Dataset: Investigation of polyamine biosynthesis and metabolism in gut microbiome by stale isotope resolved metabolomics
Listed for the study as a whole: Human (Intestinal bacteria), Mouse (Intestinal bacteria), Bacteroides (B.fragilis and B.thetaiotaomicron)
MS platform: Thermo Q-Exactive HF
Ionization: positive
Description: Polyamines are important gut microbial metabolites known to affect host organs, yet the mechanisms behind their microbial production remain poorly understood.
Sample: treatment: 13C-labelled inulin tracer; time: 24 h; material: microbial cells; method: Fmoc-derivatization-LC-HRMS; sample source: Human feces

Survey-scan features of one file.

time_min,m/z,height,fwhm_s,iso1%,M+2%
1.20,135.1167,1.4e6,6,-,-
1.20,238.1182,6.3e5,10,-,-
1.21,130.1226,7.0e5,3,-,-
1.21,213.0866,5.9e5,5,-,-
1.22,302.1956,6.9e5,4,17,-
1.23,115.0503,2.2e6,2,-,-
1.23,91.0394,1.8e6,4,-,-
1.24,149.0447,6.2e5,4,-,-
1.25,128.9507,1.1e6,8,-,-
1.25,104.0709,2.8e6,5,5,-
1.25,87.0809,8.6e5,36,-,-
1.25,127.0502,5.6e5,5,-,-
1.26,100.0396,1.8e6,3,-,-
1.26,181.0969,7.0e5,7,13,-
1.26,101.0965,1.6e6,1,-,-
1.26,245.0948,1.6e6,10,11,-
1.27,132.0654,1.0e6,5,-,-
1.27,130.0079,8.4e5,9,-,-
1.27,149.0447,6.8e5,1,-,-
1.27,113.0962,5.8e5,75,-,-
1.28,136.0214,2.2e6,7,-,-
1.28,91.0394,1.9e6,5,-,-
1.29,187.1438,1.3e6,5,9,-
1.29,121.1012,9.8e5,7,-,-
1.29,129.1273,9.2e5,28,-,-
1.29,116.0165,6.7e5,6,-,-
1.30,81.0704,2.5e6,9,-,-
1.30,149.0447,6.2e5,2,-,-
1.31,120.0236,8.3e5,14,-,-
1.31,130.9663,7.5e5,20,-,-
1.32,139.1115,1.6e6,3,-,-
1.32,157.0970,6.3e5,5,-,-
1.33,149.0447,6.0e5,2,-,-
1.33,116.0527,1.9e6,63,-,-
1.34,279.1334,2.4e6,8,18,-
1.34,79.0548,2.0e6,3,-,-
1.34,101.0964,1.5e6,3,-,-
1.34,88.0761,9.6e5,11,8,-
1.35,129.1273,9.3e5,10,-,-
1.35,91.0394,1.8e6,3,-,-
1.35,215.1750,1.2e6,5,15,-
1.35,137.0595,6.2e5,52,-,-
1.36,160.0061,6.7e5,5,-,-
1.36,203.1387,6.0e5,5,-,-
1.37,281.1491,1.6e6,5,15,-
1.37,130.1225,6.5e5,3,-,-
1.37,131.0490,6.3e5,5,-,-
1.37,135.1166,1.2e6,2,-,-
1.38,91.0394,1.7e6,2,-,-
1.38,294.0827,9.6e5,5,20,-
1.38,149.0595,6.8e5,6,12,-
1.38,214.0318,7.8e5,5,-,-
1.38,149.0447,6.7e5,14,-,-
1.38,221.0917,5.6e5,9,14,-
1.38,100.0841,5.5e5,56,-,-
1.39,243.1825,1.8e6,6,30,-
1.39,87.0445,1.0e6,8,-,-
1.39,257.9917,8.7e5,6,9,17
1.39,107.0526,1.5e6,5,-,-
1.40,101.0963,1.6e6,3,-,-
1.41,186.1850,5.8e5,5,-,-
1.41,217.1041,7.7e5,4,-,-
1.41,195.1225,6.9e5,5,-,-
1.41,159.9979,6.6e5,7,-,-
1.42,219.1335,9.5e5,5,12,-
1.42,300.0601,8.7e5,405,-,-
1.42,79.0547,2.0e6,2,-,-
1.42,251.1497,1.8e6,5,12,-
1.43,136.0214,2.2e6,8,-,-
1.43,209.0917,1.3e6,6,13,-
1.43,130.0497,7.5e5,2,-,-
1.43,227.1021,2.4e6,6,14,-
1.43,102.0916,7.6e5,43,-,-
1.43,249.0841,6.2e5,6,11,-
1.43,113.9638,5.1e5,98,-,-
1.45,112.0758,1.3e6,3,7,-
1.45,121.1012,8.8e5,4,-,-
1.45,229.1042,7.4e5,7,-,-
1.45,83.0860,8.6e5,104,10,-
1.46,91.0394,1.9e6,6,-,-
1.47,79.0548,1.9e6,3,-,-
1.47,139.1115,1.6e6,8,-,-
1.47,105.0371,5.9e5,5,-,-
1.47,270.1919,5.5e5,9,-,-
1.48,121.1012,9.8e5,2,-,-
1.49,170.0421,2.2e6,6,6,-
1.49,135.1166,1.5e6,7,-,-
1.49,130.0498,2.9e6,6,6,-
1.50,148.0602,7.1e5,6,-,-
1.50,106.9921,5.3e5,23,-,-
1.50,88.0397,7.6e5,5,-,-
1.51,220.1176,3.0e6,6,-,-
1.51,233.1491,7.0e5,5,-,-
1.51,242.0994,6.2e5,6,18,16
1.53,203.1387,1.3e6,5,9,-
1.53,130.0651,9.6e5,5,-,-
1.53,130.1226,7.2e5,6,-,-
1.54,136.0214,2.0e6,14,-,-
1.54,91.0394,1.8e6,7,-,-
1.54,120.0236,8.7e5,10,-,-
